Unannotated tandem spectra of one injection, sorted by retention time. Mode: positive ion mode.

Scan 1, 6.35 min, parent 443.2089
++++ (over 70%) | 363.3119,443.2098
+++ (30 to 70%) | 364.3127,440.3768
++ (10 to 30%) | 137.0941,142.9341,169.1207,195.1189,212.0509,232.1280,243.1474,257.0703,257.2554,283.2651,301.2787,307.2649,323.2593,355.1806,359.1260,383.1705,383.2757,401.6712,404.7243,410.3611,440.7454,441.1716,441.2260,441.3643

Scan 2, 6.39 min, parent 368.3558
++++ (over 70%) | 368.3513
+++ (30 to 70%) | 327.1967,345.2110,366.1423
++ (10 to 30%) | 107.0462,116.0236,142.1571,179.8533,191.1086,199.0443,209.0390,223.1176,227.1219,248.0943,256.2510,282.9672,283.2686,300.1606,301.1407,303.1887,328.7176,329.1933,329.1982,339.2100,346.2137,348.2052,350.7090,353.2741

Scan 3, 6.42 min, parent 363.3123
++++ (over 70%) | 301.1402
+++ (30 to 70%) | 110.9796,121.0964,163.0245,163.0753,170.9606,197.1311,204.0849,223.1710,245.0628,267.2331,271.2038,280.1552,302.1431,318.1662,329.1686,331.1648,345.2774,361.1996,361.3584
++ (10 to 30%) | 108.0906,233.0962

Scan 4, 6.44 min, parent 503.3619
++++ (over 70%) | 483.3765,503.3562
+++ (30 to 70%) | 124.0821,245.1438,491.9336,501.2537
++ (10 to 30%) | 102.0617,165.0892,206.9378,221.1449,227.1240,246.1440,264.1867,289.2078,299.1991,313.2683,314.2802,335.2115,351.2531,371.1542,379.0054,441.1797,441.3344,500.6500,500.9440,500.9796,501.1801,501.3141

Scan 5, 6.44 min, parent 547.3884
++++ (over 70%) | 131.0794,155.0983,232.1308,300.7710,319.3244,330.4009,342.1888,434.2637,447.5439,545.3192
+++ (30 to 70%) | 102.0626,117.0893,124.0777,133.0807,144.0760,160.0397,199.1283,203.1419,243.1286,245.1312,252.8659,255.1433,273.0159,378.2696,486.3041,516.4611,520.0902,542.6232

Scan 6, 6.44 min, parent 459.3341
++++ (over 70%) | 459.3278
++ (10 to 30%) | 107.0091,117.0893,123.0401,133.0807,206.1227,209.0474,253.1888,262.0013,361.2372,369.6871,379.3232
+ (up to 10%) | 177.1146,214.1163,246.7948,311.1795,321.1835,334.1447,335.2261,373.1698,377.3219,390.0770,426.4771,439.3131,439.3799,440.2773,457.1862,457.2884

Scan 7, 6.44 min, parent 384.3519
++++ (over 70%) | 121.0153,283.2531
+++ (30 to 70%) | 101.0618,109.1214,151.0136,153.1193,171.1063,192.8540,196.0399,210.1308,210.1539,212.1116,227.0647,239.1173,241.9632,261.1194,283.1213,284.2639,295.1850,299.0649,311.2006,333.2068,351.7717,364.2088,366.1941,369.2778,379.1023,382.2397

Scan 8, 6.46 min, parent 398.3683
++++ (over 70%) | 398.3627
+++ (30 to 70%) | 309.2756
++ (10 to 30%) | 109.1007,110.1049,123.0490,125.0951,167.1387,182.8900,205.0840,279.1268,301.1370,310.2780,315.0004,352.1377,355.1093,357.1524,358.1498,366.2704,371.2003,379.3078,383.0535,396.2752,396.3044
+ (up to 10%) | 297.2951,301.0887,312.1634,339.1621,356.1864

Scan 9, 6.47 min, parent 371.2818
++++ (over 70%) | 371.2779
+++ (30 to 70%) | 283.2617,369.1620,369.3497
++ (10 to 30%) | 129.0526,136.1217,137.1290,170.1107,177.1517,197.0416,207.0324,264.2774,266.9988,268.2682,287.1672,294.2455,301.1370,319.1183,328.2097,329.1072,332.0273,333.1670,336.2765,337.2845,349.8781,355.0779,355.2971,369.2588

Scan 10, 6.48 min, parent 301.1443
++++ (over 70%) | 98.0317,157.0502,166.1727,184.9358,227.0558,227.2027,231.0860,249.0668,258.2651,281.2752,284.0494,288.2340,298.2327
+++ (30 to 70%) | 215.1165,245.0814,247.1608,283.0474,283.8448

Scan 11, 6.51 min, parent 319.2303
++++ (over 70%) | 151.0992,176.1174,188.1159,200.1632,247.1702,277.1021
+++ (30 to 70%) | 176.7810,185.0955,245.0689,260.0656,307.1867,310.9198,316.9638,317.0701,317.2012

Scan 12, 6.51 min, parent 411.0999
++++ (over 70%) | 371.1638
+++ (30 to 70%) | 143.0792,190.1166,209.1539,256.0979,309.3146,354.2021,370.9433,372.1609,402.2974,409.2650
++ (10 to 30%) | 205.1210,297.1612,304.1664,332.1469,333.2976,342.2846,347.3030,357.1711,364.1747,369.1440,373.1418,373.1641,375.2603,388.7540,392.3405,407.9013,409.0798

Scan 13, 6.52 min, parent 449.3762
++++ (over 70%) | 365.1503,449.3708
+++ (30 to 70%) | 102.0667,102.0868,111.0739,117.0699,133.0807,139.0091,167.1104,239.0866,255.9722,256.1488,283.1544,310.2359,337.2369,366.1601,371.1964,372.1671,401.1705,407.1982,409.1603,447.2637,447.3064
++ (10 to 30%) | 172.0578,172.8995,225.2629,370.2652,429.2970

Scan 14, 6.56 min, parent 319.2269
++++ (over 70%) | 319.2249
++ (10 to 30%) | 135.0025,143.0149,149.0148,156.1859,173.1168,201.1358,238.0077,238.8559,254.8923,274.0232,275.8579,283.8582,294.7407,317.2155
+ (up to 10%) | 131.1182,221.2781,266.8655,299.1855

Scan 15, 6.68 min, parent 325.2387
++++ (over 70%) | 325.2346
+++ (30 to 70%) | 285.2817,323.2566
++ (10 to 30%) | 136.1124,186.2291,191.8190,224.8420,227.1758,231.1133,234.9168,250.8446,254.1240,265.2489,271.1284,273.1574,286.0217,287.9604,298.1296,303.2821,310.2465,321.2050
+ (up to 10%) | 100.9598,157.9143,275.1643

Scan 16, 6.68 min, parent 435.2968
++++ (over 70%) | 133.0848,424.3003,433.3105
+++ (30 to 70%) | 166.0908,199.1312,210.1165,221.1387,232.1400,233.1369,265.1549,272.1940,274.1714,287.2549,295.2035,298.6762,318.1927,329.7032,340.7087,351.6996,376.2133,382.7693,402.7781,403.7679,411.7369,421.2572,424.8094,433.1945,433.2797

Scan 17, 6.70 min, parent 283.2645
++++ (over 70%) | 110.0089,119.0638,125.1330,166.1317,169.1155,185.1497,240.1403,243.0388,243.2467,247.2078,265.2101,281.1621
+++ (30 to 70%) | 112.8789,234.9534,265.2554,281.2022

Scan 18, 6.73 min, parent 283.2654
++++ (over 70%) | 283.2615
+++ (30 to 70%) | 111.0405,127.0729,139.1102,154.1654,185.1497,193.9945,225.1615,229.0967,237.1949,243.0543
++ (10 to 30%) | 152.9988,229.2081,265.1518

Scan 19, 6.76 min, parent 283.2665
++++ (over 70%) | 76.0589,113.0925,154.1258,223.1293,265.2521
+++ (30 to 70%) | 95.0516,242.2451,246.2231
++ (10 to 30%) | 239.1512

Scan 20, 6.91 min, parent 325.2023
++++ (over 70%) | 129.8383,209.9751,215.2216,276.9731,285.2759
+++ (30 to 70%) | 121.0569,147.1186,182.7850,269.1266,288.3488
++ (10 to 30%) | 135.9267

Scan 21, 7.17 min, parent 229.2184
++++ (over 70%) | 149.1363,227.1499
+++ (30 to 70%) | 109.0965,115.9614,117.0677,117.0893,131.0749,153.1268,158.9664
++ (10 to 30%) | 127.8908,169.0844

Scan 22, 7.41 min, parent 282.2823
++++ (over 70%) | 282.2808
+++ (30 to 70%) | 114.0852,125.0951,142.1233,142.8127,156.1361,156.8781,167.1335,195.1715,198.1803,242.1366,247.2417,248.2540,265.2520
++ (10 to 30%) | 153.1292,158.0318,163.1439,195.1910,212.1928,217.1968,220.9977,226.2138,236.1599,243.2214,243.2318,243.2381,268.2522,277.8813

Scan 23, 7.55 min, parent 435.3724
++++ (over 70%) | 435.3691
+++ (30 to 70%) | 239.1488
++ (10 to 30%) | 133.0851,177.1122,247.1673,285.2823
+ (up to 10%) | 88.1012,107.0689,119.0182,125.0529,127.1492,139.1524,141.1693,142.1642,155.1828,178.0616,208.1250,221.1370,240.1483,249.2555,283.2619,286.2810,329.2988,331.1903,332.1835,341.3040,347.3147,391.1866

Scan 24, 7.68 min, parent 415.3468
++++ (over 70%) | 415.3420
+++ (30 to 70%) | 413.3239
++ (10 to 30%) | 97.1019,101.0239,129.9994,131.0700,183.2142,222.2207,267.2681,283.2685,329.3384,341.3076,405.0367,413.2003
+ (up to 10%) | 109.1007,111.1139,132.0680,209.1656,266.8136,268.9569,301.1510,348.3166,351.0780,355.9124,386.1800,397.3274,413.4511,413.7547

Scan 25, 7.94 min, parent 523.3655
++++ (over 70%) | 523.3599
++ (10 to 30%) | 499.2994,499.9759,521.3444
+ (up to 10%) | 95.0866,107.0813,133.0924,137.0918,177.1174,199.1426,209.1196,256.8089,266.1802,267.2658,276.1492,311.2941,320.8558,374.7598,381.2977,397.2126,407.2227,453.1574,457.1996,490.2538,494.3119,500.1241,520.3495,521.4740

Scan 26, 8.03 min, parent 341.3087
++++ (over 70%) | 267.2676,339.2885
+++ (30 to 70%) | 105.0337,123.1219,129.0549,222.2563,231.1164,249.2587,259.1167,265.2491,285.2779,287.2923,295.2776,303.2823,339.2467,339.3383
++ (10 to 30%) | 83.9828,187.8678,215.1516,222.0754,317.6980,322.3083,339.1184,339.1642

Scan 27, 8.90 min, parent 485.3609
++++ (over 70%) | 485.3588
++ (10 to 30%) | 155.0637,203.1165,226.9358,257.1341,260.9554,271.0923,277.9211,349.0150,392.8058,392.8966,411.0466,415.1644,427.0692,434.6828,435.2182,451.2990,482.2479,482.2657,482.3536,483.2851
+ (up to 10%) | 200.0957,259.9373,357.0659,374.3319,411.1555,415.2699,482.3886

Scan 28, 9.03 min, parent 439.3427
++++ (over 70%) | 439.3404
+++ (30 to 70%) | 211.1681,278.3263,437.2409
++ (10 to 30%) | 107.9666,172.9782,207.9528,263.9283,310.8711,318.1487,353.1771,357.0136,369.1483,382.3103,397.2166,399.0274,404.3563,407.4035,412.8284,437.0724
+ (up to 10%) | 104.8971,233.0387

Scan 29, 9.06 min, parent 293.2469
++++ (over 70%) | 160.1319
+++ (30 to 70%) | 293.2433
++ (10 to 30%) | 100.0859,139.0397,158.9664,159.9618,161.1344,212.9300,226.9539,236.8303,252.9895,274.2276,275.2370
+ (up to 10%) | 162.0147,162.0705,162.1997,288.1192,288.8189

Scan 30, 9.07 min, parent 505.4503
++++ (over 70%) | 141.1581,244.1167,313.3086,503.3331,503.3812
+++ (30 to 70%) | 111.1139,127.1492,175.1273,197.2223,198.2280,240.9769,255.2648,270.9680,310.8990,315.0093,361.1656,366.9070,369.0296,384.2426,389.8455,390.3683,422.2342,427.0160,439.1508,502.3867,503.3467,503.3699,505.4434

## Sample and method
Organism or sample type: Homo sapiens
Acquired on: maXis
Run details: material: skin swab
Data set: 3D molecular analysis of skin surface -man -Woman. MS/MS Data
